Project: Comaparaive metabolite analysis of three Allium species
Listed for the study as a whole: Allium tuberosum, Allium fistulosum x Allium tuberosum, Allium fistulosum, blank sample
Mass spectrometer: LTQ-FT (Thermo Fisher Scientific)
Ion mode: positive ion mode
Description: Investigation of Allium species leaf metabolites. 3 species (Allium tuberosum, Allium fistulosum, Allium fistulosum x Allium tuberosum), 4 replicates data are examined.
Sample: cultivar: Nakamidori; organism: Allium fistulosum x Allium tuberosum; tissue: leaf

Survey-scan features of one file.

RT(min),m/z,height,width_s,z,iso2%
16.17,609.259,3.4e4,23,-,-
16.21,236.184,2.8e4,33,-,-
16.24,459.208,2.0e4,10,-,-
16.27,224.012,6.3e4,37,-,-
16.27,541.281,1.8e4,27,-,-
16.30,812.417,1.3e4,27,-,-
16.33,235.057,6.6e4,6,-,-
16.33,394.336,1.5e4,15,-,-
16.36,235.057,6.9e4,9,-,-
16.36,382.029,1.5e4,48,-,-
16.43,342.176,4.2e4,9,-,-
16.43,913.132,1.7e4,13,-,-
16.43,812.418,1.5e4,19,-,-
16.46,876.240,5.7e4,8,-,-
16.46,954.158,5.4e4,11,-,-
16.46,325.149,4.2e4,8,-,-
16.46,958.129,2.3e4,8,-,-
16.46,198.185,1.7e4,40,-,-
16.49,142.097,3.4e4,17,-,-
16.55,811.377,1.7e4,216,-,-
16.58,224.012,5.6e4,18,-,-
16.58,611.287,3.5e4,240,-,-
16.58,810.432,2.7e4,34,-,-
16.62,493.155,2.9e4,14,-,-
16.65,306.999,2.7e4,8,-,-
16.68,818.411,1.6e4,10,-,-
16.72,249.206,3.3e4,35,-,-
16.72,245.057,1.5e4,8,-,-
16.81,810.373,3.6e4,176,-,-
16.84,224.012,5.0e4,14,-,-
16.84,376.042,2.4e4,24,-,-
16.87,428.115,9.1e4,10,-,-
16.90,1118.721,4.5e4,46,-,-
16.90,318.155,3.2e4,8,-,-
16.95,307.168,9.1e4,10,-,-
16.95,410.067,6.5e4,8,-,-
16.95,142.098,2.8e4,8,-,-
16.98,810.432,2.7e4,10,-,-
17.01,540.612,4.1e4,91,-,-
17.01,812.417,1.4e4,31,-,-
17.01,558.585,1.4e4,16,-,-
17.03,306.999,3.2e4,55,-,-
17.03,373.076,1.6e4,12,-,-
17.06,195.088,2.7e4,101,-,-
17.06,1103.701,1.4e4,53,-,-
17.09,540.946,3.0e4,82,-,-
17.12,386.015,1.6e4,30,-,-
17.15,773.213,1.7e4,13,-,-
17.15,818.912,1.5e4,16,-,-
17.19,720.307,7.3e4,8,-,-
17.19,811.919,5.5e4,219,-,-
17.19,399.616,3.8e4,8,-,-
17.19,810.432,2.6e4,9,-,-
17.19,558.919,1.7e4,20,-,-
17.22,1081.301,8.9e4,7,-,-
17.22,227.983,1.8e4,20,-,-
17.22,380.036,1.5e4,16,-,-
17.25,565.238,7.0e4,9,-,-
17.25,205.094,5.8e4,7,-,-
17.28,224.012,6.0e4,33,-,-
17.28,142.097,4.0e4,37,-,-
17.28,387.103,3.0e4,9,-,-
17.28,810.448,1.6e4,108,-,-
17.31,247.127,4.7e4,7,-,-
17.31,515.114,4.1e4,7,-,-
17.31,644.123,2.3e4,9,-,-
17.31,607.265,2.0e4,12,-,-
17.34,859.213,5.9e4,11,-,-
17.40,554.175,1.9e4,15,-,-
17.40,480.157,1.6e4,23,-,-
17.43,224.012,4.9e4,10,-,-
17.53,1119.724,2.7e4,39,-,-
17.56,348.165,6.2e4,8,-,-
17.56,331.102,4.4e4,9,-,-
17.56,331.139,2.9e4,6,-,-
17.58,249.206,3.5e4,66,-,-
17.58,294.264,2.5e4,61,-,-
17.61,445.096,9.0e4,19,-,-
17.61,142.097,4.6e4,41,-,-
17.61,644.124,2.3e4,6,-,-
17.64,804.234,5.0e4,7,-,-
17.64,969.422,3.6e4,7,-,-
17.64,269.578,3.4e4,8,-,-
17.64,444.079,3.0e4,16,-,-
17.64,444.103,2.3e4,16,-,-
17.66,477.160,8.9e4,8,-,-
17.66,446.088,8.9e4,17,-,-
17.66,494.187,3.3e4,7,-,-
17.66,195.088,2.3e4,17,-,-
17.69,773.213,3.0e4,16,-,-
17.72,1103.704,1.4e4,28,-,-
17.74,878.234,3.5e4,5,-,-
17.77,227.983,1.8e4,44,-,-
17.79,376.042,2.4e4,25,-,-
17.82,811.378,1.3e4,43,-,-
17.88,365.138,6.2e4,9,-,-
17.88,528.171,4.3e4,10,-,-
17.88,376.032,1.5e4,71,-,-
17.91,233.150,1.0e5,7,-,-
17.91,815.224,9.0e4,7,-,-
